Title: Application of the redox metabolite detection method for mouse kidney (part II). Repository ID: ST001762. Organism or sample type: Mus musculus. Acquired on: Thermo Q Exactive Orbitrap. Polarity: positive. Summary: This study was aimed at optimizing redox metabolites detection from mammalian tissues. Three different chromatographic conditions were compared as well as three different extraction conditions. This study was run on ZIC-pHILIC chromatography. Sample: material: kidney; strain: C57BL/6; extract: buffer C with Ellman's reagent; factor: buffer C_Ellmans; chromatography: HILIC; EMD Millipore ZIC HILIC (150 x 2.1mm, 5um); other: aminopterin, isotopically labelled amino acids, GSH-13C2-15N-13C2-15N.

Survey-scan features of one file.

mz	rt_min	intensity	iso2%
304.150	9.11	1.6e6	-
232.091	9.11	1.5e6	-
348.070	9.13	2.6e8	2
130.050	9.13	1.5e7	-
128.026	9.13	1.6e6	-
74.096	9.15	5.1e6	-
129.066	9.15	4.6e6	-
141.018	9.15	3.0e6	-
723.114	9.15	2.6e6	-
127.021	9.15	2.4e6	-
258.003	9.15	2.2e6	-
441.131	9.15	1.6e6	-
177.039	9.18	1.7e7	-
501.066	9.18	6.1e6	16
194.066	9.18	2.6e6	-
148.004	9.18	2.6e6	-
126.022	9.20	2.6e8	5
251.036	9.20	3.7e7	8
136.062	9.20	4.5e6	-
376.051	9.20	4.4e6	-
626.080	9.20	2.8e6	-
170.058	9.20	2.4e6	-
108.011	9.20	1.7e6	-
520.084	9.20	1.6e6	-
143.048	9.23	4.5e6	-
229.118	9.23	2.2e6	-
84.044	9.25	6.0e6	-
110.027	9.25	5.4e6	-
333.564	9.25	3.3e6	-
345.078	9.25	1.9e6	-
73.789	9.25	1.7e6	-
101.071	9.25	1.4e6	-
126.027	9.25	1.4e6	-
147.076	9.27	2.6e8	1
789.131	9.27	3.0e6	-
73.790	9.27	2.8e6	-
130.050	9.30	1.3e8	-
664.116	9.30	8.0e7	6
148.073	9.30	2.1e6	-
332.561	9.35	5.3e7	-
123.055	9.35	7.0e6	-
147.070	9.35	1.7e6	-
190.118	9.37	4.3e6	-
146.092	9.37	3.2e6	-
542.068	9.37	2.9e6	-
261.144	9.37	2.4e6	-
189.123	9.37	2.3e6	-
337.079	9.37	1.6e6	-
162.112	9.42	1.3e7	-
118.086	9.42	3.5e6	-
133.061	9.42	2.7e6	-
342.140	9.42	1.8e6	-
170.092	9.42	1.4e6	-
233.113	9.44	6.1e6	-
333.086	9.47	4.1e7	4
360.141	9.47	2.8e6	-
90.055	9.52	5.4e6	-
269.113	9.52	1.7e6	-
219.097	9.54	3.3e6	-
263.123	9.54	1.7e6	-
102.055	9.54	1.6e6	-
148.060	9.57	1.8e8	-
355.068	9.57	3.9e6	4
298.176	9.57	2.4e6	-
156.077	9.59	5.4e6	-
104.071	9.59	4.3e6	-
323.145	9.59	3.8e6	-
384.115	9.59	1.5e6	-
227.114	9.62	1.2e7	-
106.050	9.62	2.2e6	-
148.055	9.64	1.9e6	-
363.169	9.64	1.3e6	-
130.050	9.67	5.2e7	-
74.096	9.67	6.7e6	-
212.095	9.67	5.9e6	-
332.145	9.67	5.1e6	-
238.045	9.67	3.7e6	-
148.060	9.69	2.9e8	1
76.039	9.69	7.2e6	-
84.044	9.69	5.7e6	-
102.055	9.69	4.2e6	-
309.129	9.69	3.6e6	-
134.045	9.69	1.9e6	-
118.061	9.74	9.0e7	1
431.119	9.74	4.2e6	-
148.067	9.74	2.0e6	-
216.063	9.76	6.9e7	1
198.052	9.76	4.0e6	-
425.044	9.76	3.5e6	-
399.144	9.79	2.8e7	4
399.129	9.79	1.0e7	12
184.065	9.81	5.4e6	-
720.125	9.81	1.7e6	14
505.069	9.84	6.8e7	7
560.079	9.84	9.5e6	5
301.127	9.84	6.4e6	-
125.000	9.84	1.8e6	-
184.073	9.86	7.6e8	1
367.139	9.86	2.7e7	2
688.135	9.86	3.5e6	13
